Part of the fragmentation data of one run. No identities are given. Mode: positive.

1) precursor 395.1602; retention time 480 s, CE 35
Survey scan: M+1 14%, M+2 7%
(86.0969,5)  (104.1073,1)  (124.9999,2)  (184.0084,1)  (184.0454,1)  (184.0732,100)

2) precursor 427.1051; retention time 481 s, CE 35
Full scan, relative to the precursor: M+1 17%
(72.0814,2)  (86.0969,12)  (104.1073,3)  (198.0890,1)  (202.9770,7)  (212.0943,1)  (244.0399,100)  (244.1374,1)  (350.0216,11)  (368.0320,7)

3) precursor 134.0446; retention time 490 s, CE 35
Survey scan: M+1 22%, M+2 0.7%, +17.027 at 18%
(70.0294,3)  (74.0243,100)  (88.0161,1)  (88.0398,91)  (88.0612,2)  (116.0344,17)  (134.0446,11)

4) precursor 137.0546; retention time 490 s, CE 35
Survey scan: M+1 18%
(70.0877,17)  (76.0309,100)  (91.0501,82)  (125.9930,18)

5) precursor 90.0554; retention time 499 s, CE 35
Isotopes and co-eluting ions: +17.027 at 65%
(72.0813,100)  (86.8674,14)  (90.0556,38)

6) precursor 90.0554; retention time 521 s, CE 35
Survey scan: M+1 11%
(59.9827,16)  (70.9588,13)  (72.0813,100)  (90.0554,24)

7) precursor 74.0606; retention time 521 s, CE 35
(52.5757,77)  (57.2463,91)  (58.0662,100)  (59.5138,82)

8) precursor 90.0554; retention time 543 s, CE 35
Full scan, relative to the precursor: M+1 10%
(69.6844,11)  (71.6249,10)  (71.8644,14)  (72.0815,100)  (72.2821,11)  (74.4748,12)  (81.5138,12)  (84.9898,12)  (86.2513,13)

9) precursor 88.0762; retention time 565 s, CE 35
(69.5479,14)  (70.5690,20)  (72.0814,100)  (75.2496,18)

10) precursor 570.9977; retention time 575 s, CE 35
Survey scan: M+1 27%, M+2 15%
(52.0018,2)  (97.0287,11)  (136.0205,2)  (136.0617,100)  (136.0831,1)  (178.0722,28)  (214.0723,8)  (232.0827,41)  (250.0934,10)  (268.1039,2)  (274.0178,1)  (280.8829,1)  (298.8961,10)  (312.0480,1)  (314.9511,2)  (316.9070,39)  (332.9604,1)  (335.9733,5)  (352.0279,2)  (353.9848,7)  (370.0393,3)  (370.9165,3)  (376.9072,18)  (377.9828,3)  (388.0508,12)  (394.9172,3)  (395.9941,1)  (412.9281,2)  (415.9391,7)  (431.9949,2)  (433.9508,10)  (450.0039,8)  (468.0163,35)  (491.0330,2)  (511.9608,1)  (529.9714,13)

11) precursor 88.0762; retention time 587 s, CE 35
(52.9303,14)  (54.0960,14)  (69.9401,16)  (72.0815,100)  (86.3414,18)

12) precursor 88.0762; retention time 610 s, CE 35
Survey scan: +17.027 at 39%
(50.2002,12)  (68.0938,14)  (70.3629,13)  (72.0814,100)

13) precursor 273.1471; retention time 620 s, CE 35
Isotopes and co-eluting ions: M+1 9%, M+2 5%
(90.0918,1)  (212.0168,1)  (212.0949,100)  (212.1277,1)

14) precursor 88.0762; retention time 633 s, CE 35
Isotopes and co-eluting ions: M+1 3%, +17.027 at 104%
(62.6302,13)  (67.6688,15)  (72.0814,100)

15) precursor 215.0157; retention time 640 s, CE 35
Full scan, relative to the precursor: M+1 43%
(60.9871,7)  (73.0846,11)  (82.0104,9)  (91.0948,11)  (91.9103,9)  (169.0110,8)  (213.0588,9)  (215.0157,100)

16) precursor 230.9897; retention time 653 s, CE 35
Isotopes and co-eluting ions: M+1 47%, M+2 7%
(67.0913,42)  (76.9952,37)  (91.8721,41)  (141.0007,74)  (158.0271,100)

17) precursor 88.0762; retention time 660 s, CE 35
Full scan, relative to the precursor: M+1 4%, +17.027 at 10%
(53.7392,20)  (54.0482,22)  (72.0815,100)  (73.0498,20)

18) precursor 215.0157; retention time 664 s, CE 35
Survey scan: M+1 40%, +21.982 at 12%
(71.0748,63)  (156.9493,83)  (215.0179,100)

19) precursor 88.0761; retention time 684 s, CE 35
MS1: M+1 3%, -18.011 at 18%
(58.0147,18)  (64.3066,16)  (72.0815,100)  (73.0848,19)  (77.4968,17)

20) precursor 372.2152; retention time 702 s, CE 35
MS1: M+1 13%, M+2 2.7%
(161.1283,2)  (212.0089,1)  (212.0949,100)  (212.1719,1)

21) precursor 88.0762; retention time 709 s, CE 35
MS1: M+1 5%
(60.4689,12)  (62.4425,14)  (72.0814,100)  (73.0848,20)

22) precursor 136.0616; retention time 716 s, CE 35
(67.6402,4)  (71.2619,4)  (73.4425,4)  (76.6049,5)  (105.1757,4)  (136.0617,100)

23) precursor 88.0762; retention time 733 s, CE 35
(51.3105,14)  (51.5049,11)  (69.3031,15)  (72.0816,100)  (73.0849,27)  (79.8691,14)

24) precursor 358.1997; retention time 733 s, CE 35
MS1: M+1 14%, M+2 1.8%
(212.0948,100)  (212.1821,1)

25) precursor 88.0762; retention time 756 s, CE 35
(61.7974,15)  (71.0209,17)  (72.0814,100)  (74.5182,16)  (81.4157,15)

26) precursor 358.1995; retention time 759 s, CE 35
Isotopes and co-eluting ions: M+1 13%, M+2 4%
(212.0531,1)  (212.0948,100)  (212.1748,1)

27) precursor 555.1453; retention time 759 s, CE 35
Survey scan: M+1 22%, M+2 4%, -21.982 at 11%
(112.0735,12)  (144.9930,47)  (163.0031,2)  (233.9874,1)  (234.0769,100)

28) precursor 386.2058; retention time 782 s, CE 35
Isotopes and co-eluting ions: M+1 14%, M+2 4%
(60.0565,5)  (61.9414,1)  (70.0659,2)  (75.0936,1)  (115.0879,1)  (116.0706,7)  (122.1055,2)  (130.0978,3)  (151.8612,2)  (157.1088,2)  (158.0932,5)  (175.0965,2)  (175.1189,100)  (212.0949,88)  (232.1699,2)  (272.0904,2)

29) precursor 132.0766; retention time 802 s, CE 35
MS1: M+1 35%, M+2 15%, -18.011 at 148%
(86.0611,18)  (86.0972,32)  (90.0553,82)  (132.0768,100)

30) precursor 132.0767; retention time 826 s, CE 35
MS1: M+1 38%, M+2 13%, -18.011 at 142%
(86.0520,25)  (86.0606,23)  (86.0972,64)  (90.0555,100)  (132.0771,61)

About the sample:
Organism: Mus musculus
MS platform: Thermo Q Exactive Orbitrap
Material: fetal brain
Health: normal pregnancy (euglycemic)
Treatment: 13C-glucose infusion of dam for 3 hours
Genotype: wild type dam
Time: embryonic day 15
Data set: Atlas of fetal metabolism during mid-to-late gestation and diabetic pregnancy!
